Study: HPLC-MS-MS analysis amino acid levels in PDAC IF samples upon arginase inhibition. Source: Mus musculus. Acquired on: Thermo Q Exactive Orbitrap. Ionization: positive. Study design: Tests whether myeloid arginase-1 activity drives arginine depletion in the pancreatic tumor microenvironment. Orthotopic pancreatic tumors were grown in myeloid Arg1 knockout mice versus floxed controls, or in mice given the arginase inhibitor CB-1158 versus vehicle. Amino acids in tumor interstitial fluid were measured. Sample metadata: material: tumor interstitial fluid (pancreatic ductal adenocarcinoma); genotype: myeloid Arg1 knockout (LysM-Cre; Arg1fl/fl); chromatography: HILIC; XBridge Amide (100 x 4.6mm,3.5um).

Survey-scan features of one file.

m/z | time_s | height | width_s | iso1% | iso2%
302.196 | 228 | 4.1e4 | 8 | - | -
316.321 | 230 | 9.2e5 | 7 | 23 | -
420.201 | 230 | 7.6e5 | 7 | 23 | -
316.211 | 230 | 3.7e5 | 7 | - | -
151.086 | 230 | 1.9e5 | 9 | - | -
283.117 | 230 | 1.4e5 | 7 | - | -
254.248 | 230 | 1.4e5 | 7 | - | -
303.231 | 230 | 1.3e5 | 7 | - | -
252.136 | 230 | 1.1e5 | 7 | - | -
233.078 | 230 | 9.9e4 | 6 | - | -
457.326 | 230 | 8.5e4 | 11 | - | -
272.233 | 230 | 8.0e4 | 8 | - | -
456.316 | 230 | 7.9e4 | 7 | - | -
341.185 | 230 | 7.3e4 | 7 | - | -
175.086 | 230 | 6.8e4 | 7 | - | -
304.212 | 230 | 6.2e4 | 8 | - | -
292.212 | 230 | 5.6e4 | 6 | - | -
262.165 | 230 | 4.5e4 | 7 | - | -
197.153 | 230 | 3.9e4 | 7 | - | -
257.175 | 230 | 3.7e4 | 7 | - | -
172.133 | 231 | 9.4e5 | 12 | 10 | -
390.071 | 231 | 1.5e5 | 7 | - | -
200.164 | 231 | 1.1e5 | 10 | - | -
149.060 | 231 | 7.8e4 | 12 | - | -
477.245 | 231 | 4.4e4 | 5 | - | -
255.159 | 231 | 4.1e4 | 6 | - | -
454.279 | 231 | 4.1e4 | 6 | - | -
240.232 | 233 | 1.2e5 | 8 | - | -
211.096 | 233 | 7.8e4 | 9 | - | -
154.122 | 233 | 7.3e4 | 13 | - | -
431.266 | 233 | 5.0e4 | 8 | - | -
464.313 | 233 | 4.7e4 | 6 | - | -
166.144 | 233 | 3.9e4 | 19 | - | -
146.060 | 233 | 3.5e4 | 21 | - | -
149.117 | 234 | 9.3e4 | 18 | - | -
442.300 | 234 | 5.6e4 | 14 | - | -
238.120 | 234 | 3.6e4 | 12 | - | -
243.183 | 236 | 8.8e4 | 9 | 29 | -
245.138 | 236 | 7.1e4 | 14 | - | -
472.329 | 236 | 4.3e4 | 11 | 41 | -
